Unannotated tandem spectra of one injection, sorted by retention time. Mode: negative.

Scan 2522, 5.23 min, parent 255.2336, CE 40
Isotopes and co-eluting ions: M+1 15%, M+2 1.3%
strong (>30%): 255.234
weak (<5%): 63.808

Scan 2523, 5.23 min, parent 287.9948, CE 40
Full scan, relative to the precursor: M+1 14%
strong (>30%): 59.014
medium (5-30%): 243.469 139.686 118.552 108.928 79.384 63.309 50.760

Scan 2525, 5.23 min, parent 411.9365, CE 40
strong (>30%): 235.974 59.014
medium (5-30%): 99.926 76.956

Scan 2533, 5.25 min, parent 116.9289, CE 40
strong (>30%): 116.929 99.926
weak (<5%): 100.926

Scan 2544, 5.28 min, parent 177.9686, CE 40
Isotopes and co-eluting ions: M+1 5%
strong (>30%): 59.014
weak (<5%): 90.924

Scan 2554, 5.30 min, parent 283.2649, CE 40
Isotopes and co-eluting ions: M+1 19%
strong (>30%): 283.265
weak (<5%): 283.339 283.172

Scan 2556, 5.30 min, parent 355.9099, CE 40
strong (>30%): 279.724 220.006 177.970 141.186 84.096 59.014

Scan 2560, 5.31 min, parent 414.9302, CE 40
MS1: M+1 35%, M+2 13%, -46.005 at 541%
strong (>30%): 283.300 118.785 78.892 78.533 70.764 59.014 55.810

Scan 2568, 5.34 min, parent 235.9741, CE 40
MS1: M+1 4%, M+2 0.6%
strong (>30%): 59.014
medium (5-30%): 191.985
weak (<5%): 235.974

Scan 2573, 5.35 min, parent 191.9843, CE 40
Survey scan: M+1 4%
strong (>30%): 59.014
medium (5-30%): 107.927

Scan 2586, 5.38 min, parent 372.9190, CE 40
strong (>30%): 59.014
medium (5-30%): 202.985 71.042 63.054 50.057

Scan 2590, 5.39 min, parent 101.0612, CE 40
strong (>30%): 101.061 100.926 99.926
medium (5-30%): 100.934
weak (<5%): 101.025

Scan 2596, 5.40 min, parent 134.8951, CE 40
strong (>30%): 134.895
medium (5-30%): 99.926
weak (<5%): 67.892

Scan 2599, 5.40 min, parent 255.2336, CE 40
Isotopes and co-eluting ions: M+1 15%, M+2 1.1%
strong (>30%): 255.234
weak (<5%): 63.808

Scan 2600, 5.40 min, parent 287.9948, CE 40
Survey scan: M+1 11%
strong (>30%): 59.014
medium (5-30%): 156.127 146.721 131.862 128.319 126.317 111.754 90.218 52.418

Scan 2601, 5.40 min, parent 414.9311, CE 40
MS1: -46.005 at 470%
strong (>30%): 223.538 199.720 194.457 166.600 156.517 128.835 117.929 99.506 59.014

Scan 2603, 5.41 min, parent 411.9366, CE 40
strong (>30%): 235.974 59.014
medium (5-30%): 234.976 152.095

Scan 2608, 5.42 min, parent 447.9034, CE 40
strong (>30%): 367.108 322.903 302.285 292.760 114.060 107.070 84.867

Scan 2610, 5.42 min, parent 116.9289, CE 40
strong (>30%): 116.929 99.926
weak (<5%): 100.926

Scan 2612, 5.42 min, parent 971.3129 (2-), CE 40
strong (>30%): 971.311
medium (5-30%): 978.716 801.118 742.792 304.716 290.016

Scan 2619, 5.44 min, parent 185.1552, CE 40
strong (>30%): 185.155
medium (5-30%): 70.244

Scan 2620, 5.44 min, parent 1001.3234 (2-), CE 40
strong (>30%): 971.809 971.306

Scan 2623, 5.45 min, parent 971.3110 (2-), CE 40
strong (>30%): 971.309
medium (5-30%): 890.295 714.383 702.745 685.621 547.298 545.171 335.109 287.664 137.069

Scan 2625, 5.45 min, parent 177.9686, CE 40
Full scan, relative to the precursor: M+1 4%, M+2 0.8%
strong (>30%): 59.014
weak (<5%): 90.924

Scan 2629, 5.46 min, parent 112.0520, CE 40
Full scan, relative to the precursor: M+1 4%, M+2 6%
strong (>30%): 112.052
weak (<5%): 99.224 58.940 58.600 58.030 50.163

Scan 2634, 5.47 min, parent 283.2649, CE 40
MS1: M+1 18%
strong (>30%): 283.265
weak (<5%): 283.338 283.322 283.186

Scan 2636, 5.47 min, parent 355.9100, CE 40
strong (>30%): 199.479 177.968 135.960 100.548 76.211 59.014

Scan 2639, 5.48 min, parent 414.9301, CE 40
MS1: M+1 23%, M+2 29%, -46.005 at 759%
strong (>30%): 184.552 149.133 120.285 101.143 73.456 66.590 62.450 59.827 59.014 57.215 52.531 50.045

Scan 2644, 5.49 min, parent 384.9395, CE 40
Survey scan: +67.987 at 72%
strong (>30%): 302.301 188.893 162.979 148.888 76.067 73.874 70.898 59.014

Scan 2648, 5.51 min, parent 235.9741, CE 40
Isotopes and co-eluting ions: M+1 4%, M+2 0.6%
strong (>30%): 59.014
medium (5-30%): 191.984
weak (<5%): 235.974

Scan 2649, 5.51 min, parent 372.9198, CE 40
strong (>30%): 59.014
medium (5-30%): 295.321 160.463 71.093

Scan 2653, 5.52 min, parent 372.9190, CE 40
strong (>30%): 59.014
medium (5-30%): 331.208 235.059 179.101 129.909 59.083

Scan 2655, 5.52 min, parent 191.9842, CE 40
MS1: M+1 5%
strong (>30%): 59.014
medium (5-30%): 107.926

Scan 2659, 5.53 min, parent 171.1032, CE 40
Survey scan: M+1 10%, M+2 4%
strong (>30%): 171.103
medium (5-30%): 127.113

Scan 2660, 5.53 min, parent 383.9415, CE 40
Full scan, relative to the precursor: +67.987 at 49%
strong (>30%): 348.602 235.973 143.744 118.503 101.147 92.656 83.960 73.537 59.014 57.749 54.290 50.189

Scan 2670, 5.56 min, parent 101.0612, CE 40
strong (>30%): 101.061 100.934 100.926 99.926

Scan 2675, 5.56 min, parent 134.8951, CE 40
strong (>30%): 134.895
medium (5-30%): 99.926
weak (<5%): 118.090 117.918 93.035 89.047 54.056

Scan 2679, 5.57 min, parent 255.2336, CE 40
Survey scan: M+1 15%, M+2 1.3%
strong (>30%): 255.234
weak (<5%): 63.808

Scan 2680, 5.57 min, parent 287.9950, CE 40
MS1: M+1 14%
strong (>30%): 59.014
medium (5-30%): 212.404 126.483 122.904

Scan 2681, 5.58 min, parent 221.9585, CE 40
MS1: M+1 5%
strong (>30%): 177.969 59.014
medium (5-30%): 112.859 60.018

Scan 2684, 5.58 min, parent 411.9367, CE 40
strong (>30%): 235.974 59.014
medium (5-30%): 234.976 234.870 112.056

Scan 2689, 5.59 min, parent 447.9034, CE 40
strong (>30%): 445.371 438.475 111.026 79.991 56.004 52.992

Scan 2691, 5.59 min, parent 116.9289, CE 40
strong (>30%): 116.929 99.926
weak (<5%): 100.926

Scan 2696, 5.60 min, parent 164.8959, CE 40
strong (>30%): 164.896
medium (5-30%): 147.893 119.078 118.926
weak (<5%): 83.001

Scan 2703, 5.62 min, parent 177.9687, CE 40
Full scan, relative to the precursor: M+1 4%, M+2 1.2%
strong (>30%): 59.014
weak (<5%): 90.924

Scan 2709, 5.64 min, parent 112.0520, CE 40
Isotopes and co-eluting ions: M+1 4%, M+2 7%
strong (>30%): 112.052
weak (<5%): 103.626 66.678 57.892 50.295

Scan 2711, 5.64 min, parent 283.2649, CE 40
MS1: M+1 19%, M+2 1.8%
strong (>30%): 283.265
weak (<5%): 70.815

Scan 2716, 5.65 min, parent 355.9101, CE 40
strong (>30%): 312.919 302.286 256.925 197.918 194.788 139.114 135.959 101.139 88.039 59.014 57.940

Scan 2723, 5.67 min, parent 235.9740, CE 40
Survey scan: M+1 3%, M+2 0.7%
strong (>30%): 59.014
medium (5-30%): 235.974 191.985

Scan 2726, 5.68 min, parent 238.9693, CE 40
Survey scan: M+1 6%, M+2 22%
strong (>30%): 116.929 59.014
medium (5-30%): 211.946 194.906 176.895 142.925
weak (<5%): 238.969 220.902 152.933 61.018 60.017

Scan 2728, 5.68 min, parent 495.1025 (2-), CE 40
strong (>30%): 674.005 261.319 181.726 169.082 128.925 128.037 114.175 78.959 75.192 73.449 70.661

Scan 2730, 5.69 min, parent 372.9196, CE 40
strong (>30%): 59.014
medium (5-30%): 302.275 301.567 170.134 108.281 95.539 69.357 60.139 58.755

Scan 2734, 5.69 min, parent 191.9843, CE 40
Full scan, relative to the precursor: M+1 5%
strong (>30%): 59.014
weak (<5%): 107.927

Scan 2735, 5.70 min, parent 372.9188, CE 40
strong (>30%): 59.014
medium (5-30%): 223.244 164.872 129.906 128.058 115.921

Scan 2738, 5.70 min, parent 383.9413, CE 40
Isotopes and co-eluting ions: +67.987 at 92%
strong (>30%): 172.963 78.020 59.014
medium (5-30%): 115.153 90.963 64.955

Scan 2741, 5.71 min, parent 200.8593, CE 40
strong (>30%): 200.860 99.926 59.014
weak (<5%): 158.894

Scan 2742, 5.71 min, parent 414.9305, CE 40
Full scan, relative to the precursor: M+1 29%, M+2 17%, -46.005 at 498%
strong (>30%): 361.129 129.914 98.096 88.027 59.014

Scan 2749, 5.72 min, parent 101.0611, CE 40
strong (>30%): 101.061 100.934 100.926 99.926
weak (<5%): 101.024

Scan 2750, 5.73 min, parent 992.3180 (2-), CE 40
strong (>30%): 971.302 962.803 962.300
medium (5-30%): 1893.860 521.308 504.524 366.245

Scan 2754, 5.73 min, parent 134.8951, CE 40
strong (>30%): 134.895
weak (<5%): 129.918 110.059 99.926

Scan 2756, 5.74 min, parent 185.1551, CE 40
strong (>30%): 185.156
medium (5-30%): 59.014

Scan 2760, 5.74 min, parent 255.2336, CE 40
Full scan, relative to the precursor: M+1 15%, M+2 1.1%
strong (>30%): 255.234
weak (<5%): 63.808

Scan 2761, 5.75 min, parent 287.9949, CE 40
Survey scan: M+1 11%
strong (>30%): 59.014
medium (5-30%): 179.871 101.115 69.900

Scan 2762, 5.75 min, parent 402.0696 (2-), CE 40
strong (>30%): 543.099 432.832 358.556 149.138 123.185 104.297 78.959 59.978

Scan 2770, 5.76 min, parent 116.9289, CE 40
strong (>30%): 116.929 99.926
weak (<5%): 100.926

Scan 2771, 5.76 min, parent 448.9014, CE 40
strong (>30%): 302.281 268.176 267.734 209.203

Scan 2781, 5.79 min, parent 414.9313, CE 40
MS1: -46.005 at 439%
strong (>30%): 89.800 71.365 66.062 59.014 50.067

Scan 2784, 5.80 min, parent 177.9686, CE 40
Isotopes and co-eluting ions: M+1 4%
strong (>30%): 59.014
weak (<5%): 151.953 90.924

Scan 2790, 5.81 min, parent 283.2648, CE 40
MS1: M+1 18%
strong (>30%): 283.265
weak (<5%): 70.815

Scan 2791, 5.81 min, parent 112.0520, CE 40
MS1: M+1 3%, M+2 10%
strong (>30%): 112.052
weak (<5%): 67.511

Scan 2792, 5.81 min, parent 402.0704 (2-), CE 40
strong (>30%): 399.481 203.237 126.910 92.968 92.961 78.959 74.007 73.234 70.300 65.875 61.744 56.103

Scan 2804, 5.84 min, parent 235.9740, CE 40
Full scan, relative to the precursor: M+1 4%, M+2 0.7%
strong (>30%): 59.014
medium (5-30%): 191.985
weak (<5%): 235.974

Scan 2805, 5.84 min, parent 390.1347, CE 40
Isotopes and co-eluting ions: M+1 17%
strong (>30%): 271.913 128.037 86.076 80.971 64.041

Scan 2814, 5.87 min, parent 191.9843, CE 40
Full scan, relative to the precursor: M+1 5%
strong (>30%): 59.014
medium (5-30%): 107.927

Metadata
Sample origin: Mus musculus
Acquired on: Thermo Q Exactive HF hybrid Orbitrap
Strain: FVB129 (wild-type control for FMR1)
Material: anterior cingulate cortex
Genotype: wild type
Run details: treatment: WT; chromatography: Reversed phase; Thermo Hypersil GOLD aQ (100 x 2.1mm,1.9um); sample source: Anterior Cingulate Cortex
Study: Metabolic analysis of Anterior Cingulate Cortex in two Autism Spectrum Disorder mouse models
